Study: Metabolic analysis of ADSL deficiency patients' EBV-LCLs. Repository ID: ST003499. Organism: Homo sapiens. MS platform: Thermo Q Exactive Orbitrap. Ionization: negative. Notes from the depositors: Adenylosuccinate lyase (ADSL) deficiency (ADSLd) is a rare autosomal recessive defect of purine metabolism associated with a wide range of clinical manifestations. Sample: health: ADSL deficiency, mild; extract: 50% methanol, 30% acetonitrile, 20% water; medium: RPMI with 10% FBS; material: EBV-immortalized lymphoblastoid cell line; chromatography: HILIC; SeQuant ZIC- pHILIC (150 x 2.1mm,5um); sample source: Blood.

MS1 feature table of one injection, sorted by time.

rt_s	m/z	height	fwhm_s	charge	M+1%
1085	877.710	2.3e5	10	-	-
1085	211.953	2.2e5	8	-	-
1085	760.752	1.7e5	14	-	-
1085	707.771	1.0e5	9	-	-
1085	694.807	9.6e4	9	-	-
1085	136.981	8.2e4	16	-	-
1085	83.726	6.9e4	8	-	-
1087	685.775	7.0e5	10	-	-
1087	343.897	6.9e5	15	-	-
1087	310.935	6.5e5	16	-	-
1087	182.989	5.5e5	21	-	-
1087	376.907	5.3e5	16	-	-
1087	253.927	5.2e5	18	-	-
1087	295.405	4.8e5	14	-	-
1087	610.825	4.7e5	8	-	-
1087	420.878	4.4e5	10	-	-
1087	791.741	4.1e5	10	-	-
1087	802.746	4.0e5	14	-	-
1087	100.996	4.0e5	9	-	-
1087	128.981	3.9e5	15	-	-
1087	230.947	3.7e5	18	-	-
1087	613.299	3.3e5	6	-	-
1087	449.861	3.3e5	10	-	-
1087	165.973	2.9e5	24	-	-
1087	100.975	2.7e5	21	-	-
1087	652.816	2.7e5	13	-	-
1087	99.006	2.6e5	20	-	-
1087	450.842	2.3e5	16	-	-
1087	356.873	2.1e5	11	-	-
1087	716.789	1.9e5	8	-	-
1087	340.909	1.8e5	11	-	-
1087	489.854	1.1e5	10	-	-
1087	81.991	9.6e4	16	-	-
1087	749.762	8.8e4	11	-	-
1087	244.963	7.9e4	9	-	-
1087	315.402	7.0e4	14	-	-
1087	144.993	6.9e4	21	-	-
1087	91.988	5.6e4	19	-	-
1088	228.957	6.7e5	23	-	-
1088	100.989	6.2e5	16	-	-
1088	145.984	5.6e5	20	-	-
1088	311.892	4.8e5	9	-	-
1088	601.806	3.4e5	8	-	-
1088	394.851	3.4e5	24	-	-
1088	82.974	3.1e5	9	-	-
1088	620.784	2.9e5	9	-	-
1088	162.941	2.8e5	19	-	-
1088	370.873	2.5e5	8	-	-
1088	191.950	2.1e5	6	-	-
1088	503.826	2.0e5	5	-	-
1088	662.776	1.9e5	9	-	-
1088	228.951	1.4e5	16	-	-
1088	180.971	1.0e5	18	-	-
1088	271.938	9.8e4	11	-	-
1088	465.856	9.6e4	15	-	-
1088	125.980	8.8e4	15	-	-
1088	71.983	6.7e4	21	-	-
1089	100.982	5.6e5	20	-	-
1089	228.941	5.0e5	18	-	-
1089	397.861	3.5e5	15	-	-
1089	162.969	2.7e5	20	-	-
1089	674.798	2.6e5	11	-	-
1089	482.872	2.5e5	14	-	-
1089	334.923	2.2e5	13	-	-
1089	228.947	2.0e5	18	-	-
1089	258.909	1.8e5	10	-	-
1089	122.954	5.9e4	19	-	-
1090	164.978	3.3e5	18	-	-
1090	668.764	2.3e5	8	-	-
1090	166.950	2.2e5	18	-	-
1090	85.986	1.8e5	19	-	-
1090	169.968	1.4e5	14	-	-
1090	288.888	8.7e4	11	-	-
1090	481.846	7.9e4	9	-	-
1092	840.701	6.5e5	11	-	-
1092	734.737	5.0e5	9	-	-
1092	567.801	2.4e5	8	-	-
1092	673.766	2.3e5	9	-	-
1092	356.375	1.9e5	6	-	-
1093	606.789	3.1e5	9	-	-
1093	461.838	2.6e5	6	-	-
1093	478.842	2.1e5	8	-	-
1093	584.807	1.7e5	11	-	-
1093	188.932	1.5e5	6	-	-
1093	502.824	5.9e4	5	-	-
1093	182.923	5.1e4	5	-	-
1094	363.860	4.4e5	9	-	-
1094	456.860	4.2e5	9	-	-
1094	302.891	2.4e5	10	-	-
1094	750.711	2.1e5	6	-	-
1094	140.966	1.9e5	16	-	-
1094	856.674	1.8e5	6	-	-
1094	405.849	1.7e5	5	-	-
1094	269.901	1.6e5	6	-	-
1094	326.910	1.2e5	8	-	-
1094	136.962	1.1e5	10	-	-
1094	130.964	6.2e4	11	-	-
1095	394.861	6.3e5	10	-	-
1095	328.888	5.8e5	13	-	-
1095	284.899	5.2e5	10	-	-
